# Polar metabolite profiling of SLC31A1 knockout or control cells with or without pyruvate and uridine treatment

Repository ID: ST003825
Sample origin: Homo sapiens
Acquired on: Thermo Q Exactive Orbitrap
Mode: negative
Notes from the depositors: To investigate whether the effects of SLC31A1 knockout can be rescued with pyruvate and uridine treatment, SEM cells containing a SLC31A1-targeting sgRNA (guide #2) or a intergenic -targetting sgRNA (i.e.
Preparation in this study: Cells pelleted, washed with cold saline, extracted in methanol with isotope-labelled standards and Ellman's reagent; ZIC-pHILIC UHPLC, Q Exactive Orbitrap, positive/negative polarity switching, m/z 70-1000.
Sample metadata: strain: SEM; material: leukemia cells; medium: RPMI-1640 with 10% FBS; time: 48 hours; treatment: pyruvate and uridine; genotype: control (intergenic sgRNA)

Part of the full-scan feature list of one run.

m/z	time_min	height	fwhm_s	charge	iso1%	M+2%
257.050	2.99	1.2e5	21	-	-	-
122.009	2.99	8.9e4	6	-	-	-
124.991	3.02	1.3e6	16	-	-	-
152.971	3.02	1.2e6	30	-	-	-
136.994	3.02	1.2e6	83	-	-	-
186.004	3.02	2.7e5	18	-	-	-
106.996	3.02	1.9e5	13	-	-	-
153.988	3.02	1.8e5	6	-	-	-
174.997	3.02	1.6e5	12	-	-	-
179.003	3.02	1.5e5	7	-	-	-
164.035	3.02	1.3e5	9	-	-	-
182.046	3.02	1.3e5	7	-	-	-
132.929	3.02	1.2e5	24	-	-	-
212.057	3.02	8.9e4	6	-	-	-
413.030	3.02	8.4e4	7	-	-	-
404.930	3.04	9.8e4	15	-	-	-
337.980	3.04	8.5e4	21	-	-	-
123.008	3.04	6.1e5	9	-	-	-
426.961	3.04	5.1e5	7	-	-	-
166.999	3.04	4.4e5	24	-	-	-
179.000	3.04	4.1e5	22	-	-	-
148.999	3.04	4.0e5	57	-	-	-
148.988	3.04	3.9e5	6	-	-	-
133.994	3.04	3.6e5	66	-	-	-
152.983	3.04	2.5e5	7	-	-	-
321.966	3.04	2.2e5	22	-	-	-
108.995	3.04	1.4e5	7	-	-	-
149.042	3.04	1.3e5	12	-	-	-
908.841	3.04	1.0e5	7	-	-	-
461.908	3.06	4.3e5	28	-	-	-
179.000	3.07	4.4e5	16	-	-	-
151.999	3.07	4.3e5	25	-	-	-
181.991	3.07	3.3e5	67	-	-	-
153.988	3.07	2.8e5	9	-	-	-
125.997	3.07	1.3e5	7	-	-	-
194.006	3.07	9.4e4	7	-	-	-
341.099	3.07	9.0e4	15	-	-	-
153.975	3.07	9.0e4	12	-	-	-
448.920	3.09	2.9e5	15	-	-	-
383.971	3.09	1.9e5	6	-	-	-
341.957	3.09	1.1e5	11	-	-	-
428.874	3.09	9.1e4	7	-	-	-
135.030	3.09	1.3e6	22	-	-	-
89.024	3.09	1.1e6	19	-	-	-
339.961	3.09	8.0e5	35	-	-	-
161.009	3.09	6.8e5	16	-	-	-
876.869	3.09	3.7e5	12	-	-	-
392.986	3.09	2.7e5	25	-	-	-
275.987	3.09	2.5e5	25	-	-	-
139.999	3.09	1.1e5	10	-	-	-
263.954	3.09	8.0e4	9	-	-	-
151.963	3.12	8.3e5	33	-	-	-
120.009	3.12	4.4e5	73	-	-	-
169.014	3.12	3.9e5	16	-	-	-
165.992	3.12	3.6e5	67	-	-	-
856.886	3.12	3.4e5	15	-	-	-
187.960	3.12	3.4e5	19	-	-	-
886.859	3.12	2.4e5	13	-	-	-
186.965	3.12	2.3e5	6	-	-	-
427.179	3.12	1.9e5	7	-	-	-
462.902	3.12	1.8e5	26	-	-	-
140.971	3.12	1.8e5	7	-	-	-
199.960	3.12	1.6e5	13	-	-	-
223.072	3.12	1.4e5	3	-	-	-
426.913	3.14	7.5e5	16	-	-	-
150.986	3.14	6.9e5	30	-	-	-
151.005	3.14	4.9e5	72	-	-	-
216.933	3.14	3.5e5	22	-	-	-
94.996	3.14	3.2e5	12	-	-	-
166.985	3.14	2.4e5	24	-	-	-
276.981	3.14	1.8e5	21	-	-	-
126.990	3.14	1.7e5	10	-	-	-
552.935	3.14	1.5e5	13	-	-	-
184.894	3.14	1.5e5	12	-	-	-
130.023	3.14	1.1e5	6	-	-	-
190.054	3.14	9.7e4	6	-	-	-
431.934	3.16	1.4e5	16	-	-	-
117.019	3.16	1.0e6	18	-	-	-
854.889	3.16	1.0e6	18	1	47	-
154.015	3.16	5.2e5	27	-	-	-
85.029	3.16	3.5e5	49	-	-	-
171.030	3.16	3.3e5	16	-	-	-
106.996	3.16	2.8e5	9	-	-	-
183.078	3.16	2.0e5	7	-	-	-
148.946	3.16	1.7e5	7	-	-	-
228.051	3.16	1.6e5	5	-	-	-
96.970	3.16	1.5e5	9	-	-	-
96.977	3.16	1.4e5	12	-	-	-
83.991	3.16	1.4e5	13	-	-	-
88.988	3.16	1.3e5	9	-	-	-
157.962	3.16	1.3e5	7	-	-	-
173.009	3.16	1.1e5	6	-	-	-
277.145	3.16	9.4e4	9	-	-	-
299.041	3.16	7.6e4	6	-	-	-
366.979	3.19	1.2e6	26	-	-	-
123.009	3.19	1.1e6	9	-	-	-
147.030	3.19	6.0e5	179	-	-	-
212.965	3.19	5.0e5	13	-	-	-
190.970	3.19	4.4e5	13	-	-	-
322.981	3.19	3.8e5	30	-	-	-
141.955	3.19	3.7e5	7	-	-	-
106.736	3.19	2.6e5	21	-	-	-
121.983	3.19	2.5e5	66	-	-	-
87.045	3.19	2.2e5	10	-	-	-
167.959	3.19	2.0e5	13	-	-	-
430.930	3.21	7.9e5	18	-	-	-
335.947	3.21	1.5e5	15	-	-	-
367.971	3.21	8.2e5	28	-	-	-
396.998	3.21	7.9e5	22	-	-	-
127.976	3.21	2.9e5	15	-	-	-
109.041	3.21	2.6e5	61	-	-	-
295.964	3.21	2.2e5	10	-	-	-
269.030	3.21	1.7e5	13	-	-	-
426.999	3.23	6.0e5	17	-	-	-
426.877	3.23	5.8e5	11	-	-	-
258.092	3.23	2.7e5	3	-	-	-
520.963	3.24	8.6e5	18	1	24	-
114.968	3.24	5.9e5	19	-	-	-
127.972	3.24	5.7e5	24	-	-	-
260.923	3.24	4.6e5	27	-	-	-
136.004	3.24	4.3e5	19	-	-	-
139.963	3.24	3.5e5	19	-	-	-
844.897	3.24	3.3e5	10	-	-	-
293.952	3.24	1.7e5	11	-	-	-
220.019	3.26	1.1e6	15	-	-	-
112.987	3.26	5.6e5	6	-	-	-
366.969	3.26	4.6e5	6	-	-	-
229.954	3.26	4.3e5	18	-	-	-
200.956	3.26	4.1e5	6	-	-	-
394.923	3.28	1.4e6	6	-	-	-
257.959	3.28	1.1e6	6	-	-	-
291.957	3.29	1.4e6	53	-	-	-
179.992	3.29	5.8e5	63	-	-	-
197.978	3.29	3.3e5	6	-	-	-
275.013	3.29	3.0e5	4	-	-	-
87.996	3.29	2.9e5	6	-	-	-
258.010	3.31	1.6e6	6	-	-	-
123.009	3.31	1.0e6	13	-	-	-
185.960	3.31	8.2e5	22	-	-	-
268.046	3.31	2.5e5	9	-	-	-
823.917	3.34	1.6e6	24	-	-	-
73.029	3.34	1.0e6	13	-	-	-
80.965	3.34	9.0e5	191	-	-	-
155.963	3.34	4.9e5	21	-	-	-
302.015	3.34	4.5e5	6	-	-	-
153.007	3.36	5.7e5	28	-	-	-
206.990	3.36	5.7e5	7	-	-	-
168.966	3.36	4.9e5	32	-	-	-
395.050	3.38	1.0e6	7	-	-	-
167.989	3.38	1.2e6	34	-	-	-
170.958	3.38	1.2e6	40	-	-	-
258.025	3.40	5.3e5	8	-	-	-
618.958	3.41	1.7e6	26	-	-	-
176.984	3.41	9.0e5	6	-	-	-
416.947	3.41	5.0e5	15	-	-	-
194.011	3.43	1.6e6	85	-	-	-
306.967	3.43	1.5e6	6	-	-	-
147.015	3.43	8.1e5	7	-	-	-
302.966	3.43	7.8e5	14	-	-	-
241.974	3.43	6.1e5	16	-	-	-
78.906	3.43	4.9e5	6	-	-	-
294.961	3.46	1.3e6	37	-	-	-
156.966	3.46	8.3e5	13	-	-	-
260.013	3.48	5.6e5	6	-	-	-
243.985	3.48	1.2e6	6	-	-	-
230.947	3.48	1.1e6	28	-	-	-
80.965	3.48	1.0e6	9	-	-	-
185.961	3.51	7.9e5	7	-	-	-
126.990	3.51	7.1e5	7	-	-	-
275.012	3.51	6.0e5	11	-	-	-
175.982	3.53	1.2e6	10	-	-	-
168.046	3.53	8.8e5	21	-	-	-
228.997	3.53	6.5e5	9	-	-	-
197.481	3.56	1.1e6	18	-	-	-
340.954	3.56	1.0e6	4	-	-	-
229.016	3.56	9.9e5	8	-	-	-
167.988	3.58	1.1e6	9	-	-	-
302.015	3.58	1.0e6	18	-	-	-
138.942	3.58	1.0e6	15	-	-	-
246.985	3.58	8.2e5	9	-	-	-
257.938	3.60	1.2e6	6	-	-	-
87.996	3.61	1.4e6	15	-	-	-
310.977	3.61	9.6e5	13	-	-	-
234.970	3.61	9.1e5	14	-	-	-
123.009	3.63	1.4e6	15	-	-	-
243.989	3.63	1.0e6	21	-	-	-
153.946	3.63	7.3e5	13	-	-	-
394.884	3.65	1.3e6	6	-	-	-
152.984	3.65	1.5e6	7	-	-	-
258.025	3.65	1.1e6	13	-	-	-
228.997	3.65	6.0e5	6	-	-	-
258.084	3.67	1.4e6	12	-	-	-
260.013	3.67	8.0e5	7	-	-	-
261.959	3.67	7.8e5	7	-	-	-
194.011	3.68	1.1e6	6	-	-	-
306.843	3.68	8.1e5	15	-	-	-
258.101	3.70	1.2e6	15	-	-	-
263.974	3.70	1.0e6	4	-	-	-
161.989	3.70	8.6e5	7	-	-	-
168.046	3.73	1.6e6	15	-	-	-
184.023	3.75	1.4e6	19	-	-	-
147.015	3.75	9.9e5	9	-	-	-
78.906	3.75	7.9e5	13	-	-	-
823.916	3.78	1.5e6	22	-	-	-
128.964	3.78	1.2e6	15	-	-	-
173.007	3.78	1.1e6	7	-	-	-
241.975	3.78	1.1e6	10	-	-	-
198.014	3.78	1.0e6	24	-	-	-
155.976	3.80	1.3e6	12	-	-	-
76.748	3.80	9.5e5	18	-	-	-
108.003	3.80	8.6e5	6	-	-	-
141.985	3.80	8.5e5	10	-	-	-
88.106	3.80	7.9e5	10	-	-	-
306.839	3.82	6.3e5	6	-	-	-
188.984	3.83	1.6e6	18	-	-	-
154.003	3.83	1.5e6	12	-	-	-
140.990	3.83	1.3e6	25	-	-	-
146.007	3.83	9.5e5	7	-	-	-
156.001	3.85	1.1e6	9	-	-	-
260.013	3.89	8.4e5	6	-	-	-
350.953	3.89	7.8e5	10	-	-	-
275.013	3.90	1.1e6	24	-	-	-
88.106	3.92	8.8e5	6	-	-	-
258.874	3.92	5.9e5	6	-	-	-
293.967	3.95	1.3e6	9	-	-	-
147.015	3.97	1.2e6	6	-	-	-
88.107	3.97	1.2e6	6	-	-	-
307.124	3.97	1.0e6	4	-	-	-
255.234	3.97	6.2e5	9	-	-	-
258.101	3.99	1.3e6	6	-	-	-
147.020	4.00	1.0e6	6	-	-	-
78.905	4.00	9.9e5	7	-	-	-
258.027	4.02	1.6e6	7	-	-	-
167.988	4.02	9.1e5	6	-	-	-
307.128	4.05	1.2e6	3	-	-	-
243.990	4.07	1.3e6	13	-	-	-
350.953	4.07	7.6e5	7	-	-	-
155.966	4.07	1.3e6	6	-	-	-
139.029	4.07	1.0e6	28	-	-	-
307.015	4.09	1.6e6	18	-	-	-
258.034	4.09	1.3e6	12	-	-	-
176.018	4.10	1.3e6	9	-	-	-
222.982	4.12	1.4e6	9	-	-	-
80.965	4.12	1.0e6	9	-	-	-
307.132	4.12	8.7e5	6	-	-	-
88.106	4.15	1.3e6	19	-	-	-
310.977	4.15	1.1e6	12	-	-	-
275.013	4.17	1.4e6	18	-	-	-
306.844	4.17	1.4e6	7	-	-	-
228.997	4.17	1.3e6	22	-	-	-
138.943	4.20	1.2e6	22	-	-	-
618.959	4.20	1.1e6	17	-	-	-
228.008	4.22	1.4e6	12	-	-	-
197.006	4.22	1.4e6	12	-	-	-
153.946	4.22	1.3e6	10	-	-	-
194.011	4.22	1.2e6	7	-	-	-
261.228	4.26	9.1e5	10	-	-	-
394.881	4.29	1.6e6	4	-	-	-
395.914	4.29	1.6e6	7	-	-	-
259.963	4.29	1.6e6	24	-	-	-
139.030	4.29	1.2e6	6	-	-	-
307.127	4.29	1.1e6	8	-	-	-
151.994	4.32	1.5e6	6	-	-	-
273.984	4.37	1.3e6	7	-	-	-
246.985	4.37	9.9e5	12	-	-	-
286.971	4.37	9.6e5	9	-	-	-
229.962	4.39	1.4e6	64	-	-	-
200.983	4.39	1.4e6	6	-	-	-
257.864	4.39	1.4e6	6	-	-	-
194.011	4.39	1.4e6	6	-	-	-
78.906	4.39	1.3e6	41	-	-	-
88.107	4.42	1.5e6	6	-	-	-
156.001	4.44	1.6e6	13	-	-	-
235.977	4.44	1.6e6	18	-	-	-
176.984	4.44	1.5e6	9	-	-	-
138.942	4.47	1.3e6	12	-	-	-
273.969	4.49	1.5e6	6	-	-	-
139.029	4.52	1.2e6	15	-	-	-
76.748	4.54	1.3e6	40	-	-	-
243.989	4.57	1.6e6	67	-	-	-
154.047	4.57	1.1e6	10	-	-	-
138.943	4.57	8.4e5	7	-	-	-
307.033	4.58	9.0e5	7	-	-	-
230.995	4.59	1.6e6	7	-	-	-
228.997	4.59	1.4e6	6	-	-	-
146.007	4.61	1.6e6	18	-	-	-
175.982	4.61	1.3e6	6	-	-	-
242.005	4.61	1.1e6	9	-	-	-
261.228	4.63	9.7e5	19	-	-	-
108.003	4.64	1.5e6	12	-	-	-
273.961	4.68	9.6e5	13	-	-	-
139.030	4.71	1.4e6	21	-	-	-
258.102	4.71	1.1e6	6	-	-	-
302.015	4.73	8.2e5	7	-	-	-
275.013	4.74	1.5e6	13	-	-	-
88.107	4.74	1.4e6	7	-	-	-
307.128	4.74	1.3e6	31	-	-	-
140.990	4.79	1.4e6	6	-	-	-
76.748	4.79	1.2e6	33	-	-	-
147.015	4.79	1.1e6	12	-	-	-
258.034	4.81	1.3e6	9	-	-	-
201.997	4.84	1.6e6	12	-	-	-
244.007	4.84	1.5e6	8	-	-	-
246.985	4.84	1.1e6	6	-	-	-
154.048	4.86	1.3e6	15	-	-	-
147.030	4.89	1.6e6	12	-	-	-
78.906	4.89	1.2e6	39	-	-	-
88.107	4.91	1.5e6	7	-	-	-
153.946	4.94	1.3e6	25	-	-	-
122.025	4.94	1.0e6	6	-	-	-
428.935	5.01	1.6e6	15	-	-	-
138.942	5.01	1.4e6	21	-	-	-
263.974	5.01	1.1e6	10	-	-	-
273.962	5.08	7.6e5	6	-	-	-
302.015	5.13	1.0e6	9	-	-	-
228.997	5.16	1.4e6	9	-	-	-
278.997	5.18	1.2e6	9	-	-	-
427.942	5.18	9.2e5	4	-	-	-
234.970	5.23	1.1e6	14	-	-	-
229.998	5.26	1.6e6	4	-	-	-
310.977	5.26	1.0e6	9	-	-	-
242.004	5.26	9.8e5	9	-	-	-
235.977	5.28	1.5e6	10	-	-	-
261.989	5.28	1.2e6	6	-	-	-
234.985	5.31	1.4e6	28	-	-	-
155.989	5.31	9.8e5	6	-	-	-
261.229	5.33	8.0e5	7	-	-	-
259.949	5.33	5.7e5	9	-	-	-
176.984	5.33	1.4e6	9	-	-	-
302.015	5.33	9.1e5	10	-	-	-
257.937	5.35	1.5e6	7	-	-	-
428.934	5.35	1.2e6	13	-	-	-
244.007	5.35	8.9e5	8	-	-	-
303.957	5.37	6.7e5	7	-	-	-
228.997	5.38	1.3e6	4	-	-	-
200.013	5.38	1.1e6	10	-	-	-
201.002	5.40	1.4e6	12	-	-	-
173.007	5.40	1.4e6	7	-	-	-
138.968	5.40	1.3e6	9	-	-	-
170.019	5.40	1.3e6	7	-	-	-
217.020	5.40	1.0e6	6	-	-	-
128.035	5.43	1.4e6	6	-	-	-
394.747	5.43	1.3e6	12	-	-	-
178.987	5.43	1.2e6	9	-	-	-
126.968	5.43	1.1e6	7	-	-	-
307.129	5.43	8.4e5	10	-	-	-
399.969	5.43	6.0e5	6	-	-	-
396.177	5.43	5.9e5	6	-	-	-
122.025	5.45	1.4e6	24	-	-	-
277.009	5.45	1.0e6	4	-	-	-
427.941	5.48	1.6e6	25	-	-	-
759.974	5.48	1.3e6	24	-	-	-
156.996	5.48	1.1e6	9	-	-	-
200.983	5.48	1.1e6	7	-	-	-
206.990	5.48	1.0e6	9	-	-	-
594.979	5.48	9.3e5	15	-	-	-
175.982	5.48	8.1e5	9	-	-	-
394.743	5.50	1.5e6	9	-	-	-
396.022	5.50	9.0e5	6	-	-	-
292.965	5.50	5.9e5	25	-	-	-
197.481	5.50	1.5e6	22	-	-	-
167.988	5.50	6.6e5	9	-	-	-
189.979	5.55	9.5e5	13	-	-	-
159.030	5.55	9.4e5	22	-	-	-
302.015	5.55	6.0e5	4	-	-	-
307.000	5.58	1.3e6	15	-	-	-
395.995	5.58	1.3e6	10	-	-	-
258.999	5.58	1.2e6	9	-	-	-
88.107	5.58	7.0e5	7	-	-	-
78.906	5.58	6.5e5	10	-	-	-
151.994	5.58	4.0e5	6	-	-	-
262.984	5.60	1.3e6	10	-	-	-
258.027	5.60	8.6e5	4	-	-	-
273.961	5.60	3.8e5	6	-	-	-
277.991	5.60	1.5e6	37	-	-	-
234.969	5.60	7.7e5	8	-	-	-
258.018	5.62	1.2e6	7	-	-	-
350.953	5.62	4.1e5	7	-	-	-
124.987	5.63	1.2e6	25	-	-	-
176.984	5.63	8.3e5	7	-	-	-
178.987	5.63	7.2e5	12	-	-	-
230.009	5.63	6.5e5	6	-	-	-
812.924	5.63	6.4e5	7	-	-	-
367.007	5.63	5.7e5	6	-	-	-
257.938	5.65	9.0e5	6	-	-	-
123.986	5.65	1.5e6	19	-	-	-
259.970	5.65	1.1e6	25	-	-	-
150.002	5.65	7.6e5	6	-	-	-
141.019	5.68	1.6e6	18	-	-	-
128.035	5.68	1.5e6	10	-	-	-
258.097	5.68	1.4e6	7	-	-	-
395.186	5.68	1.2e6	11	-	-	-
306.949	5.70	1.2e6	32	-	-	-
396.022	5.70	9.5e5	6	-	-	-
395.049	5.72	1.3e6	9	-	-	-
257.945	5.72	1.2e6	7	-	-	-
111.009	5.73	1.5e6	13	-	-	-
246.023	5.73	8.8e5	16	-	-	-
85.029	5.75	1.2e6	40	-	-	-
126.968	5.75	6.8e5	9	-	-	-
